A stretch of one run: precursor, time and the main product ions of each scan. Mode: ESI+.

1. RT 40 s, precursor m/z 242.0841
```
196.114=100
111.017=66
166.065=57
194.062=43
180.080=40
242.083=25
128.045=21
148.053=16
176.049=14
70.032=14
84.014=12
85.058=11
120.056=10
197.115=7
83.018=7
136.039=7
82.034=7
86.065=6
134.071=6
91.025=6
181.087=6
224.071=6
226.091=5
123.041=5
84.052=5
140.047=5
94.036=4
112.020=4
190.066=4
195.063=4
100.047=4
152.082=4
124.052=4
223.091=3
142.025=3
113.080=3
```

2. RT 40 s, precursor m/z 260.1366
```
166.065=100
98.068=96
214.126=95
194.062=89
111.017=32
84.014=26
176.049=20
116.081=13
148.052=13
130.024=12
195.063=11
167.067=11
144.079=10
96.016=10
222.058=9
86.066=9
215.130=9
128.046=8
120.056=7
114.028=7
132.077=7
146.058=6
127.977=6
240.070=6
197.111=6
83.018=6
123.043=5
140.047=5
99.016=4
242.134=4
142.026=4
88.008=4
99.072=3
145.988=3
124.049=3
196.122=3
```

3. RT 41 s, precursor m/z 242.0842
```
196.114=100
111.017=49
128.046=24
166.064=17
85.058=13
70.033=13
180.082=12
194.062=12
197.118=10
83.019=5
86.066=5
176.049=4
242.084=4
148.053=4
150.105=4
178.102=3
84.051=3
226.092=3
120.055=3
100.047=2
82.035=2
140.046=2
84.014=2
112.020=2
```

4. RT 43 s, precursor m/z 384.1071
```
252.057=100
162.055=23
234.046=15
188.038=13
192.033=13
136.037=12
206.049=11
253.061=11
384.107=3
163.058=2
```

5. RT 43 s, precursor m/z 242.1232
```
196.114=100
111.017=45
128.045=25
166.065=21
85.059=15
70.033=13
194.062=11
180.083=11
197.117=11
105.042=9
148.053=5
86.066=5
83.019=5
84.013=4
140.047=3
84.051=3
176.049=3
120.055=3
112.021=2
82.034=2
150.105=2
129.049=2
```

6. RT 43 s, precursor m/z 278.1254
```
278.125=100
136.052=93
176.050=59
176.086=42
119.022=27
116.044=23
158.074=19
91.025=17
177.057=17
151.040=16
132.056=15
148.052=14
221.088=13
144.057=12
106.039=11
137.054=9
105.042=8
190.067=8
175.043=8
200.088=6
118.037=5
158.037=5
133.062=5
134.072=4
131.047=4
177.088=4
70.033=4
117.032=4
144.022=4
186.073=3
162.033=3
114.030=3
130.039=3
159.077=3
164.048=3
143.053=3
```

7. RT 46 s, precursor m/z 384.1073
```
252.058=100
162.056=26
234.046=16
188.037=16
136.037=15
192.032=15
206.049=12
253.060=10
384.106=3
163.058=2
```

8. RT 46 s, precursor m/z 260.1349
```
214.126=100
98.068=67
194.062=46
166.065=39
88.010=29
111.017=13
144.079=13
116.080=11
84.014=10
215.129=10
176.049=9
148.053=6
158.058=6
99.016=5
195.066=5
130.025=5
86.066=4
240.072=4
99.072=4
172.075=3
167.069=3
222.058=3
114.029=3
260.134=3
120.055=2
96.016=2
69.038=2
```

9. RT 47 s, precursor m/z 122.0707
```
105.042=100
103.027=71
77.008=55
79.023=38
105.017=36
95.020=25
106.046=10
104.031=8
78.010=4
80.027=3
106.021=3
96.024=3
```

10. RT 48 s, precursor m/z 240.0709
```
166.065=100
194.062=71
111.017=42
176.050=20
148.053=19
84.014=15
120.055=12
196.114=10
195.065=8
167.067=7
114.029=7
130.026=7
96.016=6
123.042=5
222.059=5
83.019=5
138.066=4
128.045=3
180.082=3
112.020=3
142.028=2
122.070=2
```

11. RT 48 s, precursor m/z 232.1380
```
84.998=100
86.067=16
188.050=11
171.024=8
173.060=6
144.078=6
232.138=6
86.002=3
129.053=2
```

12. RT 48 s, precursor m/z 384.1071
```
252.058=100
162.056=23
234.046=18
192.032=16
188.037=16
136.038=14
253.061=10
206.049=8
163.057=4
301.103=3
148.039=3
384.108=3
189.040=3
120.056=3
235.048=3
264.110=2
```

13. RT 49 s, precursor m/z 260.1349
```
214.126=100
98.068=64
88.010=52
215.129=10
99.016=9
194.062=9
158.059=8
144.078=8
166.064=8
116.080=7
111.017=4
172.076=3
99.071=3
84.014=3
86.066=3
244.057=3
260.135=2
148.052=2
```

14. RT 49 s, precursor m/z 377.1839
```
216.106=100
293.137=42
341.161=26
198.094=19
150.068=17
220.091=14
217.108=8
359.172=8
116.044=7
215.121=7
242.087=7
294.140=6
180.082=6
342.162=5
265.092=4
110.045=4
323.146=4
214.126=4
84.050=4
194.063=4
219.082=4
234.116=4
156.052=3
184.078=3
161.005=3
199.102=3
114.064=3
98.069=3
86.066=3
114.027=3
151.072=3
154.062=3
196.077=3
```

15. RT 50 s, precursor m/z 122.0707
```
105.042=100
103.026=63
77.007=58
79.023=44
105.016=34
95.021=28
106.045=9
96.022=9
104.030=8
78.002=7
80.022=6
```

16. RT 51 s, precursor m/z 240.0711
```
111.017=100
196.114=96
166.065=91
194.062=64
140.047=22
176.050=20
148.052=17
120.055=10
83.019=10
167.067=7
84.014=7
154.063=6
197.118=6
178.053=6
96.016=6
130.025=6
222.059=5
123.043=5
195.065=5
114.028=4
70.033=4
86.067=4
138.067=4
112.020=4
177.053=3
136.051=3
108.054=2
94.037=2
240.070=2
122.070=2
```

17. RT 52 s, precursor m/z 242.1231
```
196.114=100
111.017=75
140.047=19
166.065=14
194.062=9
154.063=8
197.118=8
83.019=7
86.067=4
84.999=4
70.033=4
112.020=3
148.053=3
176.050=3
120.055=2
136.051=2
84.014=2
```

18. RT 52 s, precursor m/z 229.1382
```
116.044=100
86.067=59
70.033=50
117.048=6
84.999=5
69.038=5
120.055=4
158.062=3
71.036=3
127.008=2
68.019=2
144.046=2
```

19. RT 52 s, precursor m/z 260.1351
```
214.126=100
88.010=63
98.068=57
144.078=11
156.079=10
215.129=10
99.016=9
153.017=9
86.066=8
158.058=8
116.081=7
244.058=7
200.064=6
172.076=6
84.050=5
260.135=5
99.072=5
168.117=4
111.017=4
166.065=4
171.071=4
70.033=3
140.046=3
129.077=3
216.060=3
110.045=3
154.000=3
72.052=3
194.060=3
132.077=3
135.989=3
84.014=2
89.014=2
199.067=2
110.068=2
174.045=2
```

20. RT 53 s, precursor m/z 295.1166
```
84.050=100
166.029=45
231.097=32
250.093=30
249.108=21
203.052=19
175.054=14
178.028=12
144.057=9
110.009=9
133.040=8
151.052=8
221.066=8
147.055=7
204.084=7
193.067=7
214.068=6
232.081=6
129.044=6
167.031=6
105.042=6
111.018=5
131.061=5
162.009=5
83.019=5
103.027=5
161.038=4
85.055=4
293.136=4
150.032=4
121.039=4
230.121=4
91.025=4
129.075=3
186.074=3
130.060=3
```

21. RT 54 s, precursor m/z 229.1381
```
116.044=100
86.066=62
70.033=35
117.047=6
69.039=5
120.055=4
87.070=3
158.062=3
172.080=2
```

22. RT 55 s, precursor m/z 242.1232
```
196.114=100
111.017=74
140.047=20
84.998=12
197.117=8
154.063=8
83.019=8
70.033=5
86.066=5
112.020=4
136.051=3
150.106=2
178.102=2
108.054=2
```

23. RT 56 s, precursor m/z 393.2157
```
230.122=100
265.078=54
309.169=39
137.022=31
164.085=29
307.154=27
212.111=24
231.125=13
357.191=12
194.098=11
355.176=11
247.066=10
196.114=10
86.066=8
116.045=8
310.172=8
185.077=7
128.083=7
196.079=6
198.094=6
339.181=6
216.105=5
308.157=4
165.089=4
231.152=4
213.113=4
244.105=4
96.015=4
375.205=4
181.078=3
263.159=3
262.081=3
248.136=3
184.075=3
96.999=3
120.055=3
```

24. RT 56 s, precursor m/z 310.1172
```
264.109=100
153.056=27
132.056=20
175.055=20
203.052=18
221.064=13
110.010=13
193.066=11
265.114=11
133.040=7
218.100=7
151.053=7
147.057=7
131.060=6
120.054=5
157.042=4
248.111=4
159.059=4
105.042=4
178.065=3
185.040=3
111.017=3
119.061=3
246.100=3
266.122=3
310.116=3
130.040=3
129.043=3
161.036=3
91.026=2
150.067=2
154.064=2
276.109=2
136.052=2
179.051=2
160.055=2
```

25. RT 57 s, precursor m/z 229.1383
```
116.044=100
86.067=62
70.033=39
72.049=12
69.037=9
117.047=4
84.014=3
87.070=2
```

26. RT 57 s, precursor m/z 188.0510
```
118.039=100
143.049=76
115.028=41
146.036=38
159.070=31
144.055=26
142.041=22
129.030=20
117.040=20
111.017=17
91.024=15
170.039=10
155.036=10
116.036=8
114.028=7
147.042=6
119.044=5
140.027=4
128.025=4
130.042=4
139.020=4
145.057=3
127.031=3
84.930=3
171.070=3
79.025=3
140.999=2
171.044=2
92.028=2
70.033=2
86.067=2
132.054=2
```

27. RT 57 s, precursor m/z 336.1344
```
290.126=100
179.074=46
291.130=16
336.134=11
175.055=7
159.070=6
147.057=5
110.009=5
221.064=5
193.066=4
151.053=4
180.076=4
203.052=4
188.050=4
70.033=3
128.044=3
132.056=2
133.042=2
```

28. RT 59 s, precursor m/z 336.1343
```
290.126=100
179.074=42
336.134=12
291.129=12
159.069=9
203.052=6
193.066=6
221.064=5
175.054=5
180.078=5
151.053=4
110.009=3
292.131=3
170.038=3
70.034=3
133.040=2
128.045=2
147.058=2
144.055=2
```

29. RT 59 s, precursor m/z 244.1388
```
84.998=100
196.115=17
111.017=17
185.061=15
83.019=10
144.077=9
244.138=5
140.047=5
84.052=5
86.001=4
101.031=4
91.024=3
129.053=3
83.055=3
197.118=3
116.043=3
84.015=2
178.101=2
118.060=2
154.065=2
86.065=2
183.090=2
98.946=2
98.032=2
106.037=2
```

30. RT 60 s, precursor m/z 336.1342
```
290.126=100
179.074=37
291.130=12
336.132=10
203.052=6
175.054=5
159.069=5
193.068=5
110.008=4
70.032=3
221.064=3
151.051=3
180.078=2
147.056=2
170.039=2
```

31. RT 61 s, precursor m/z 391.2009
```
230.122=100
307.154=32
355.176=30
212.110=19
309.168=15
231.126=14
164.085=13
116.044=9
216.105=8
248.134=8
242.085=7
214.127=7
373.187=7
308.156=6
229.137=6
357.192=5
150.068=5
356.181=5
194.099=5
260.059=4
86.067=4
184.077=4
337.165=4
198.094=3
98.067=3
128.082=3
213.115=3
182.096=3
144.043=2
96.016=2
196.114=2
168.079=2
```

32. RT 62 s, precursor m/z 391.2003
```
230.122=100
307.153=31
355.176=28
212.110=21
231.126=15
164.085=14
309.169=10
116.044=8
248.134=7
373.188=7
194.100=7
229.138=6
308.156=6
242.086=6
214.127=6
216.106=5
356.178=5
86.066=5
98.068=4
184.077=4
150.068=4
213.116=4
337.167=4
128.083=3
232.129=3
198.093=3
170.096=3
194.063=2
260.059=2
168.080=2
196.112=2
357.192=2
165.090=2
```

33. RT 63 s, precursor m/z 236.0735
```
120.055=100
105.042=80
132.056=79
178.052=43
236.073=29
218.060=27
144.034=23
172.055=22
117.031=20
115.026=19
135.005=18
103.025=17
161.022=15
179.037=15
144.058=15
145.043=14
192.085=13
107.023=13
166.063=13
130.044=12
119.048=10
173.061=10
131.028=8
146.035=7
130.980=7
136.059=7
136.024=7
153.017=7
121.061=7
83.018=6
155.030=6
148.992=6
172.089=6
118.036=6
190.071=5
84.050=5
```

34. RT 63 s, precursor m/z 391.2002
```
230.122=100
355.177=27
307.154=27
212.111=14
231.126=13
116.044=10
164.085=10
373.190=8
309.170=8
242.086=7
248.134=7
229.139=6
194.098=5
98.068=4
86.067=4
184.077=4
213.116=4
356.179=4
308.158=4
128.081=3
337.166=3
194.061=3
150.069=3
168.080=3
216.105=2
214.125=2
357.188=2
170.096=2
196.113=2
```

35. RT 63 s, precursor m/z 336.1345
```
290.126=100
179.074=47
291.130=16
336.133=11
175.054=7
221.064=6
110.009=6
180.077=6
203.052=4
193.068=4
70.033=4
151.053=3
133.039=3
147.057=3
128.045=3
120.058=2
105.042=2
225.083=2
292.131=2
```

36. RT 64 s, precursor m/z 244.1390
```
84.998=100
185.060=15
144.078=14
83.018=11
244.141=10
86.001=8
91.023=7
101.032=6
196.113=6
84.930=5
111.017=5
145.043=5
110.037=5
129.052=4
238.100=4
164.962=4
158.074=4
84.051=4
113.008=4
81.012=4
108.053=3
94.033=3
69.995=3
184.079=3
194.100=3
201.023=3
140.030=3
171.050=3
```

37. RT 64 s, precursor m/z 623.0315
```
623.031=100
540.003=88
477.984=29
558.014=25
475.989=19
455.982=18
393.964=13
413.970=11
541.011=11
415.965=10
331.944=7
351.950=6
289.931=6
457.978=5
287.937=4
559.016=4
```

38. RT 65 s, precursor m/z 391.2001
```
230.122=100
307.153=25
355.177=24
212.111=17
231.126=12
164.085=9
373.188=7
116.044=7
248.134=6
229.138=6
242.087=6
309.168=6
356.180=5
184.077=5
194.099=4
308.158=4
86.067=4
213.116=4
128.082=3
98.068=3
337.168=3
216.106=2
194.061=2
168.081=2
196.114=2
```

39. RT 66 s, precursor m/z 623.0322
```
623.031=100
540.005=84
477.986=34
558.015=25
393.964=21
475.990=19
455.982=16
413.969=13
541.008=9
351.951=9
331.942=9
415.967=8
289.930=6
333.942=5
353.944=5
373.957=5
267.927=4
457.976=4
478.984=4
```

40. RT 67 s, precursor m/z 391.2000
```
230.122=100
307.154=29
355.177=26
212.111=18
231.126=13
164.085=12
116.044=8
309.168=7
356.178=6
373.188=6
242.085=6
308.158=5
248.134=5
194.098=5
229.138=4
128.082=4
184.076=4
86.067=4
194.063=3
213.116=3
337.166=3
357.192=3
168.081=2
196.114=2
138.030=2
```

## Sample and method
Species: Coprinus comatus
Instrument: impact HD
Sample: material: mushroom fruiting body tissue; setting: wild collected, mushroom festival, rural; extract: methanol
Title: Mount Pisgah Mushrooms 2019 Samples
MassIVE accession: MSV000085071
